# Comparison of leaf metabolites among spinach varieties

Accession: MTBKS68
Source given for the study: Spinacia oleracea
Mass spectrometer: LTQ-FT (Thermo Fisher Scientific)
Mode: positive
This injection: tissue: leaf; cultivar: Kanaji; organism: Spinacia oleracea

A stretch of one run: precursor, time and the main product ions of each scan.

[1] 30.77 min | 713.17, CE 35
# m/z	I
260.20	4
299.13	1
303.11	1
328.17	3
331.15	4
335.03	1
345.14	2
346.14	3
353.01	9
361.11	100

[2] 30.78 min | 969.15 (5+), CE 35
# m/z	I
361.27	4
498.04	9
624.36	3
642.23	16
685.39	5
715.42	5
719.23	7
733.25	12
741.91	41
804.60	4
860.43	4
872.40	6
906.52	9
932.15	15
1012.59	22
1120.45	100
1121.83	6
1158.20	15
1159.89	13
1195.96	5
1196.91	4
1198.40	6
1247.78	9
1350.12	2
1379.93	7
1518.75	11
1606.93	4
1680.05	6

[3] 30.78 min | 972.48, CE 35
# m/z	I
281.40	10
383.66	8
393.78	6
439.14	100
456.21	4
641.73	16
662.60	7
700.32	4
732.61	38
742.51	33
810.19	6
910.31	11
955.29	11

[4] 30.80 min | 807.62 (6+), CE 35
# m/z	I
602.64	7
685.22	12
696.39	7
732.96	14
733.97	5
741.75	23
742.42	13
759.86	77
761.00	5
767.22	10
788.06	5
790.63	8
837.97	8
840.38	13
840.99	18
846.96	32
869.31	6
900.02	18
903.34	14
904.11	14
918.66	17
919.30	42
963.03	6
987.45	6
1012.31	11
1012.97	100
1120.44	19
1121.22	6

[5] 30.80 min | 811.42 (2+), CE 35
# m/z	I
308.32	2
666.29	12
667.21	3
680.19	42
680.94	11
722.82	13
723.52	3
728.01	5
736.94	100
737.93	3
780.17	2
788.31	13
788.97	6
792.91	2
793.70	6
794.37	2
801.91	2
994.35	2
995.55	3
1065.53	5
1066.45	6
1067.51	2
1164.47	7
1165.53	13
1166.58	5
1221.45	2
1222.53	5
1223.66	3

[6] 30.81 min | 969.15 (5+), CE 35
# m/z	I
583.69	2
601.40	3
620.80	1
623.18	2
629.09	17
685.45	8
686.65	2
687.54	3
706.33	4
707.40	3
732.82	3
741.89	16
761.47	3
789.44	5
807.35	1
903.34	4
907.14	3
1072.28	2
1114.20	18
1120.41	100
1121.27	23
1158.26	6
1159.60	4
1231.26	3
1239.59	6
1321.76	7

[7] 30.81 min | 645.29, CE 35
# m/z	I
299.20	1
448.17	4
449.19	1
460.14	2
476.10	1
477.15	2
480.17	1
490.12	6
492.13	2
522.10	8
595.23	4
613.11	100

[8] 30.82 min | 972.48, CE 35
# m/z	I
283.11	11
301.30	3
388.25	4
393.47	9
439.11	100
628.74	14
671.44	11
747.48	9
758.53	6
810.80	4
860.83	9
872.56	26
903.49	36
954.15	5

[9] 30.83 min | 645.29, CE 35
# m/z	I
299.23	1
448.26	4
460.27	2
476.45	1
477.15	2
478.14	1
490.04	5
492.16	2
522.05	7
595.20	4
613.18	100

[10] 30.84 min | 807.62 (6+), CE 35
# m/z	I
602.60	9
628.80	7
676.34	5
685.39	10
696.14	5
732.94	8
741.77	18
742.40	11
759.84	67
767.37	16
790.51	6
837.98	6
840.62	18
842.39	8
846.73	17
847.54	13
868.99	6
900.08	18
903.56	27
918.98	47
956.69	6
980.28	6
988.09	5
1012.84	100
1050.61	8
1073.50	5
1120.52	15
1482.58	5

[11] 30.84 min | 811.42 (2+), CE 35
# m/z	I
308.21	3
439.28	2
666.16	18
666.79	4
680.32	71
681.41	3
722.74	12
723.46	5
727.73	5
728.54	5
736.70	100
737.44	40
780.30	2
788.32	16
789.11	6
793.70	13
801.90	3
994.46	3
995.48	4
1065.57	6
1066.42	7
1067.52	3
1164.62	12
1165.54	16
1166.59	5
1221.58	5
1222.52	11
1223.57	4

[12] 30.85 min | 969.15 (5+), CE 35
# m/z	I
553.19	14
614.97	5
649.77	3
676.67	12
679.64	9
685.31	4
742.23	38
836.44	11
840.39	7
868.77	6
920.52	3
922.05	13
924.86	5
951.10	5
993.44	3
1012.85	29
1119.52	12
1120.47	100
1121.54	8
1158.07	23
1158.90	9
1160.97	13
1167.82	14
1169.64	4
1196.14	4
1377.87	7
1482.30	4
1890.21	4

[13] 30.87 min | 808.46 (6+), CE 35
# m/z	I
602.65	9
628.72	9
676.23	7
685.18	12
685.93	14
696.56	8
733.11	8
742.05	35
742.99	6
760.05	100
767.17	11
767.78	12
838.02	7
840.81	27
846.93	18
847.66	18
900.20	21
903.35	15
903.95	14
904.65	8
919.03	42
919.82	13
956.93	6
963.11	6
988.21	7
1012.73	74
1013.35	72
1120.71	30

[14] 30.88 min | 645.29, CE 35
# m/z	I
299.15	1
448.21	4
460.17	2
476.38	1
477.28	2
490.11	5
492.13	2
522.11	7
595.29	4
613.17	100

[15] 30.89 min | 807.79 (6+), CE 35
# m/z	I
602.71	8
628.88	5
685.25	9
686.06	8
696.32	6
733.08	9
741.79	23
742.51	13
759.89	75
761.05	7
767.09	7
790.23	6
837.90	5
840.75	23
847.05	25
848.01	6
900.14	20
903.29	12
904.02	16
918.79	14
919.39	36
963.23	11
987.69	10
1012.90	100
1050.42	5
1120.40	19
1121.09	11
1482.65	6

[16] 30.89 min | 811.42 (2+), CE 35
# m/z	I
308.23	2
422.36	2
456.14	2
666.20	15
666.98	4
671.23	2
671.99	2
680.16	44
680.98	15
722.78	12
723.60	4
728.05	5
736.74	100
737.46	30
788.51	22
793.64	9
794.45	4
801.97	2
994.42	2
995.35	4
1065.41	2
1066.48	8
1164.47	8
1165.48	20
1166.55	4
1221.50	3
1222.45	10
1223.46	3

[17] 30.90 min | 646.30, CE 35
# m/z	I
449.12	3
461.23	2
477.41	2
478.22	1
490.15	1
491.19	5
493.16	2
522.03	2
523.14	6
596.34	3
614.09	100

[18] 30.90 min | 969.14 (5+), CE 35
# m/z	I
576.89	6
619.86	6
623.67	3
640.95	4
660.53	4
663.39	9
676.93	3
684.50	4
685.55	15
727.89	7
732.94	6
741.67	17
742.46	14
903.59	4
906.56	5
908.56	3
919.01	3
929.18	4
1013.54	7
1120.43	100
1121.19	94
1121.86	6
1126.42	3
1150.89	4
1158.31	11
1159.12	4
1195.77	5
1196.50	4

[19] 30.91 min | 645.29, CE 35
# m/z	I
299.20	2
366.98	1
448.12	4
460.15	3
476.33	1
477.10	1
490.17	6
492.20	2
522.12	7
595.15	5
613.13	100

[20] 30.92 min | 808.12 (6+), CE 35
# m/z	I
602.74	6
628.99	5
634.87	4
676.62	5
685.39	11
733.02	4
741.94	19
742.88	4
759.87	55
760.84	6
767.43	7
788.06	4
838.08	7
840.76	17
842.74	7
846.98	22
847.91	4
894.30	4
900.31	11
903.61	21
906.65	4
919.04	41
963.44	4
987.42	5
1012.85	100
1050.48	5
1120.35	8
1121.03	11

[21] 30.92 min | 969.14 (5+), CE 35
# m/z	I
411.32	2
559.43	7
606.21	4
611.63	5
676.89	1
685.47	6
719.03	5
732.72	13
741.98	5
766.60	4
839.04	2
843.45	2
854.61	3
872.70	2
1120.65	100
1121.37	4
1158.05	25
1159.99	2
1173.56	2
1256.85	9
1304.54	7
1518.79	4
1556.60	3
1680.36	3

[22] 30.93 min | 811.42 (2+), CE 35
# m/z	I
308.16	3
538.34	2
657.97	2
666.39	18
671.83	1
680.25	56
680.97	14
722.94	17
728.16	5
736.77	100
737.47	28
780.13	2
788.45	16
793.73	11
794.42	2
802.15	2
994.43	3
995.38	3
1065.40	4
1066.44	7
1067.53	2
1164.48	8
1165.49	17
1166.56	8
1221.54	4
1222.54	8
1223.53	3
1359.06	2

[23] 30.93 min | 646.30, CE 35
# m/z	I
448.27	1
449.23	4
461.19	2
478.08	2
479.27	1
490.27	1
491.16	5
493.23	2
522.17	2
523.15	6
596.24	4
614.16	100

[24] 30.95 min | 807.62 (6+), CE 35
# m/z	I
602.70	8
629.03	7
685.44	23
696.54	5
715.40	9
733.17	9
741.92	31
759.95	100
767.51	8
838.00	7
840.27	8
840.92	20
842.31	6
847.05	27
868.77	7
899.95	20
900.66	4
903.50	26
918.91	40
919.62	13
956.77	9
963.87	8
1012.45	26
1013.06	94
1013.89	4
1050.47	8
1120.62	21
1482.63	5

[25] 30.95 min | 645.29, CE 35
# m/z	I
299.13	1
430.29	1
448.16	4
460.20	2
476.20	1
477.15	1
480.15	1
490.21	7
492.24	3
522.22	8
595.30	5
613.15	100
627.23	1

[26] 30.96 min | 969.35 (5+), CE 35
# m/z	I
475.97	2
518.88	7
549.23	2
607.20	3
620.44	2
662.16	3
667.52	6
685.98	10
702.38	2
733.26	7
741.72	24
742.61	7
767.46	3
781.35	2
807.37	3
1012.77	3
1072.76	11
1120.48	100
1121.75	9
1124.14	3
1158.14	2
1195.53	3
1236.99	6
1324.35	2
1346.35	3
1518.82	6
1665.99	1
1778.31	2

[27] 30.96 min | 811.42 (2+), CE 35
# m/z	I
308.23	3
439.24	3
538.10	2
666.19	17
667.02	5
679.92	22
680.56	54
722.73	17
723.43	4
727.90	8
736.73	100
737.42	41
788.55	23
793.69	14
801.88	3
994.44	3
995.38	4
1065.62	6
1066.43	9
1067.54	2
1137.50	2
1164.52	10
1165.48	19
1166.56	7
1221.58	5
1222.52	7
1223.49	3
1359.73	2

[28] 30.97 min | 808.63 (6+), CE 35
# m/z	I
603.30	8
629.05	10
676.37	8
685.45	20
718.29	8
733.53	10
741.82	24
742.68	22
760.05	100
761.36	7
767.55	17
788.38	9
838.29	11
840.89	27
847.06	25
848.14	9
900.08	19
903.68	32
904.57	9
918.99	36
919.69	33
957.43	10
963.48	8
987.56	12
1012.75	75
1013.42	83
1120.54	22
1121.43	17

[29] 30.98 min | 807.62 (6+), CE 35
# m/z	I
602.70	10
605.06	5
628.86	11
676.28	6
685.30	17
696.45	8
717.90	6
732.99	14
741.85	39
759.81	100
767.17	13
790.49	8
840.63	24
842.54	4
846.97	34
868.83	6
894.33	5
899.96	25
903.31	25
904.08	12
919.08	55
963.29	5
987.71	8
1012.38	41
1013.01	82
1050.53	17
1072.41	5
1120.49	21

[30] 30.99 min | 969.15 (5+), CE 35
# m/z	I
633.43	2
650.18	2
685.69	10
733.20	6
733.94	2
742.06	13
750.37	2
836.47	4
840.83	11
869.16	4
900.85	2
919.22	4
1007.41	6
1013.27	5
1088.89	4
1115.46	5
1120.68	100
1121.63	5
1122.45	3
1124.94	5
1158.95	14
1196.66	7
1369.67	4
1483.75	5
1518.68	6
1519.59	3
1543.79	2
1632.15	3

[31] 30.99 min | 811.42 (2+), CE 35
# m/z	I
308.19	2
456.25	2
538.25	2
666.32	19
667.40	2
680.24	54
681.01	14
722.81	15
723.50	4
727.86	2
728.54	3
736.75	100
737.45	30
780.33	2
788.37	22
789.19	5
793.60	8
794.35	3
802.09	2
995.37	3
1065.46	4
1066.44	8
1067.50	2
1164.68	11
1165.51	16
1166.47	6
1221.49	3
1222.45	8

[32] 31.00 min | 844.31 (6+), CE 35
# m/z	I
602.71	6
685.44	16
715.56	8
732.89	5
733.50	8
741.98	46
791.11	12
810.38	5
811.40	7
814.37	54
878.13	11
891.22	7
895.26	84
903.79	9
911.18	8
923.47	7
951.50	11
952.18	7
972.71	12
987.54	7
991.70	45
992.66	8
1029.47	8
1072.28	8
1073.05	5
1085.57	100
1192.97	7
1193.82	5

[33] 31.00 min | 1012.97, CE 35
# m/z	I
393.20	13
412.69	12
520.98	27
542.88	16
583.35	18
593.40	26
656.54	12
659.56	7
667.03	4
685.74	46
706.45	14
721.33	10
741.94	100
752.30	7
832.27	4
872.48	18
881.67	16
894.91	67
906.28	18
922.51	7
981.54	7
996.34	6

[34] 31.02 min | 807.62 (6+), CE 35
# m/z	I
602.71	12
676.31	4
685.25	15
686.10	6
696.64	7
732.83	11
741.98	38
759.99	100
761.38	4
767.23	15
790.36	6
840.77	25
842.56	7
847.08	26
848.04	6
899.99	16
903.57	29
904.51	6
919.06	53
956.87	6
980.71	4
987.60	10
1012.69	88
1013.33	50
1050.43	7
1060.48	4
1120.66	16
1482.61	4

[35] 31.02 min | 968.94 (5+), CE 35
# m/z	I
528.09	1
619.85	1
624.90	1
659.19	2
671.39	1
676.33	3
685.22	4
698.02	2
720.15	2
732.94	3
733.87	2
741.11	1
742.12	8
742.77	3
838.55	2
840.97	8
888.07	2
919.02	2
1013.00	6
1114.58	1
1120.73	100
1121.61	2
1129.45	2
1132.21	2
1158.84	12
1196.34	3
1234.23	3
1518.69	2

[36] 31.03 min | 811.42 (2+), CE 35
# m/z	I
308.26	4
538.26	2
609.36	2
666.23	17
667.15	3
680.40	79
681.39	4
722.93	18
723.86	2
728.24	6
736.77	100
737.48	34
788.43	23
793.53	12
794.47	3
994.45	3
995.52	5
996.44	3
1065.73	7
1066.53	9
1067.37	2
1164.50	8
1165.53	19
1166.49	7
1221.52	3
1222.55	10
1223.52	3
1359.67	4

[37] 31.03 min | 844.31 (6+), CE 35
# m/z	I
628.70	6
635.33	5
685.23	11
686.04	11
715.30	8
732.96	7
741.72	36
742.46	21
790.39	5
814.54	61
895.24	77
897.33	5
903.62	23
904.82	6
923.80	16
951.69	14
972.81	25
973.89	5
987.46	14
991.58	32
992.32	27
1030.17	4
1043.98	5
1053.21	5
1072.69	16
1085.56	100
1193.33	15
1482.77	9

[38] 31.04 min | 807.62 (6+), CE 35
# m/z	I
375.22	22
516.67	27
535.56	29
566.88	21
585.20	19
641.95	21
644.72	25
680.28	35
703.95	37
720.39	52
759.64	22
768.22	31
777.34	26
780.48	55
788.59	20
789.82	36
834.97	40
838.14	61
843.91	71
898.42	32
907.50	29
965.04	100
1012.69	45
1021.03	31
1070.08	18
1078.08	79
1120.62	20
1671.53	16

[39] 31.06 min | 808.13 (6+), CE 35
# m/z	I
602.61	12
628.81	5
676.77	10
685.31	18
733.09	10
741.71	24
742.42	11
759.86	100
767.26	8
790.46	7
838.35	6
840.83	24
847.05	29
900.10	23
903.32	18
904.09	16
919.05	58
919.90	5
956.66	7
963.00	5
963.82	5
987.53	10
1012.44	41
1013.11	90
1050.42	6
1072.45	6
1120.67	26
1482.60	6

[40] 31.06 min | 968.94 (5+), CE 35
# m/z	I
555.25	3
576.47	3
620.15	2
629.36	2
634.79	2
676.56	9
685.26	3
719.49	2
728.17	2
733.07	5
742.27	19
840.94	8
841.58	2
868.95	5
935.49	2
1012.96	10
1077.33	3
1120.65	100
1121.44	23
1122.23	4
1131.77	3
1151.94	3
1158.15	4
1159.05	2
1161.07	3
1234.01	4
1257.29	2
1379.42	3

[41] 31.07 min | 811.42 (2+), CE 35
# m/z	I
308.22	2
611.66	2
666.17	10
667.00	3
671.70	2
679.84	8
680.48	40
681.35	2
722.72	10
723.42	5
728.13	4
736.90	100
737.88	5
764.26	3
788.53	18
793.57	11
794.52	2
994.61	2
995.44	3
1065.51	3
1066.57	7
1164.67	7
1165.59	14
1166.57	6
1221.52	3
1222.50	6
1223.53	1
1359.72	2

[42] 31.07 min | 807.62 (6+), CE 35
# m/z	I
299.72	13
489.11	15
492.19	21
506.93	22
596.83	41
610.35	13
649.84	31
681.00	24
706.01	18
732.91	38
742.48	18
759.70	100
761.48	29
767.07	27
779.09	14
781.40	67
843.64	39
848.00	19
850.37	34
894.48	17
903.97	51
913.55	18
918.93	95
964.12	26
987.16	18
1012.81	63
1195.90	24
1369.58	23

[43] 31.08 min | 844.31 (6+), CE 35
# m/z	I
677.64	7
685.25	12
685.96	11
715.29	11
732.99	12
742.02	45
790.40	7
791.01	8
814.51	86
877.73	11
894.62	7
895.45	74
903.41	13
904.16	8
910.80	14
923.55	12
951.82	13
972.47	6
973.14	12
987.53	6
991.74	46
992.65	11
1072.40	11
1073.21	9
1085.60	100
1086.57	10
1123.16	8
1193.44	14

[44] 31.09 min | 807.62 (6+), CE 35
# m/z	I
685.30	18
696.57	8
732.79	8
741.86	24
759.91	92
767.31	12
788.24	8
790.51	7
838.10	10
840.70	26
842.25	7
846.88	23
847.59	17
868.89	8
899.88	12
900.64	6
903.31	18
904.08	10
919.09	52
957.01	6
963.14	7
987.66	6
1012.24	12
1012.87	100
1013.85	7
1050.43	7
1120.43	16
1121.14	14

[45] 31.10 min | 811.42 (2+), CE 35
# m/z	I
308.25	3
538.04	2
665.81	3
666.41	15
671.54	2
680.37	69
681.48	4
714.21	2
722.98	16
728.03	9
736.75	100
737.48	32
763.80	2
780.29	2
788.51	23
793.59	11
794.42	3
995.53	3
1065.48	5
1066.42	8
1067.54	3
1164.49	7
1165.52	18
1166.46	6
1221.65	2
1222.52	9
1223.64	2
1359.65	2

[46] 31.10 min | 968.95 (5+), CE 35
# m/z	I
584.36	7
612.40	8
628.94	4
650.40	5
685.37	5
727.74	6
733.03	5
741.74	25
743.44	4
756.93	4
801.98	4
873.35	7
916.29	4
954.46	4
956.57	7
1012.80	5
1071.99	4
1088.43	14
1109.57	4
1120.46	100
1121.34	16
1157.95	10
1186.02	4
1257.41	12
1482.50	4
1510.48	7
1519.11	7
1721.35	7

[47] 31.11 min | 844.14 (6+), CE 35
# m/z	I
528.33	6
635.16	6
658.73	8
671.66	6
685.42	22
715.43	9
732.94	14
733.79	6
741.94	28
742.84	6
790.19	9
791.01	8
814.13	12
814.73	65
877.69	21
891.15	7
895.24	61
903.42	11
910.69	11
923.75	14
951.70	7
972.62	16
973.30	6
991.84	49
1029.32	7
1072.46	8
1085.65	100
1193.21	13

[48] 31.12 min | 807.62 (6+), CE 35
# m/z	I
263.29	22
378.36	21
395.30	20
413.46	24
462.50	69
477.01	21
492.26	21
585.04	19
677.33	15
680.36	68
685.54	24
705.38	18
729.90	29
760.81	27
780.31	41
788.05	38
791.56	57
839.92	60
845.82	29
865.66	21
894.29	30
904.14	21
908.48	26
964.58	38
1012.62	100
1021.77	33
1042.62	17
1120.74	34

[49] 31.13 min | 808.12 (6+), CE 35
# m/z	I
602.84	12
628.86	8
685.49	21
696.33	5
718.36	6
733.10	11
742.05	39
759.91	97
760.82	10
767.25	14
788.17	6
790.32	6
838.15	8
840.85	35
842.57	11
847.07	29
847.97	9
868.97	8
900.04	15
903.41	25
904.07	11
919.09	65
963.15	6
988.08	6
1012.74	100
1013.38	43
1050.68	9
1120.62	43

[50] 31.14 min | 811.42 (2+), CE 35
# m/z	I
308.23	2
439.00	1
665.76	4
666.46	11
680.15	43
680.90	15
722.74	10
723.37	4
728.08	6
736.33	12
736.98	100
737.90	4
780.37	2
788.24	15
788.95	3
793.68	10
794.43	3
801.80	1
994.39	2
995.43	3
1065.43	4
1066.49	6
1164.40	10
1165.51	17
1166.55	6
1221.51	4
1222.52	9
1223.50	2

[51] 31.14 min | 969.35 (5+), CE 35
# m/z	I
485.68	4
606.15	6
619.57	3
624.55	9
667.79	3
685.11	3
707.15	5
742.54	12
802.00	2
826.31	5
840.75	2
854.41	6
868.87	13
925.39	5
1020.26	4
1053.63	2
1120.77	100
1158.10	21
1158.77	9
1198.27	2
1201.04	6
1225.70	3
1369.32	5
1370.23	3
1395.81	2
1482.63	8
1594.69	2
1812.69	4
